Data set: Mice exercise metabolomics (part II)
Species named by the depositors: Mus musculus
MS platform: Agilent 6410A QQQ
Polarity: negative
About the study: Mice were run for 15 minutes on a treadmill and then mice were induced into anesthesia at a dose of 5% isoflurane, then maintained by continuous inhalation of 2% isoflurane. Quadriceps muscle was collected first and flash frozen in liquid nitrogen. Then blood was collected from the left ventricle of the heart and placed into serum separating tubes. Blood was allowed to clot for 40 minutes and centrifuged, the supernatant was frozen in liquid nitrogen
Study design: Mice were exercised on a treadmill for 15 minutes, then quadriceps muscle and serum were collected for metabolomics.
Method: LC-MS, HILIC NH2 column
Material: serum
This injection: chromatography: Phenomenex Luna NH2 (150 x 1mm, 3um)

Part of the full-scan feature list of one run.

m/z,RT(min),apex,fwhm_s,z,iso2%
193.059,6.79,5.8e3,174,-,-
207.074,6.87,2.9e4,356,-,-
129.096,6.94,5.3e3,14,1,-
194.945,7.01,2.3e3,9,-,-
176.050,7.04,5.8e3,303,-,-
61.992,7.04,3.3e3,74,-,-
285.051,7.12,2.1e3,96,-,-
232.929,7.17,1.9e3,16,-,-
193.059,7.29,5.6e3,95,1,-
115.081,7.32,6.7e3,12,-,-
171.143,7.39,3.3e3,228,-,-
177.046,7.47,2.6e3,406,-,-
242.180,7.54,2.1e4,10,1,2
249.034,7.57,2.3e3,20,-,-
227.204,7.62,2.1e3,15,-,-
249.038,7.71,2.6e3,7,-,-
271.092,7.81,2.3e3,116,-,-
249.035,7.82,2.3e3,8,-,-
176.050,7.92,5.5e3,99,-,-
228.165,7.99,2.2e3,12,-,-
249.033,8.06,2.5e3,15,-,-
208.075,8.12,4.7e3,348,-,-
172.962,8.17,1.5e4,39,-,-
247.053,8.22,4.4e3,48,-,-
121.034,8.24,2.7e3,15,-,-
232.928,8.32,2.3e3,85,1,-
255.238,8.47,1.1e4,105,-,-
157.128,8.66,4.0e3,173,-,-
232.929,8.72,2.4e3,28,-,-
247.052,8.81,4.7e3,38,-,-
271.090,8.82,2.2e3,10,1,-
136.942,8.84,3.1e3,56,-,-
256.242,8.87,2.3e3,34,-,-
194.943,8.89,2.7e3,138,-,-
193.059,8.91,5.0e3,136,1,-
285.052,8.92,2.1e3,29,-,-
271.091,9.02,2.1e3,19,-,-
230.991,9.19,2.1e3,33,-,-
256.239,9.27,1.9e3,27,-,-
261.062,9.42,3.0e3,16,-,-
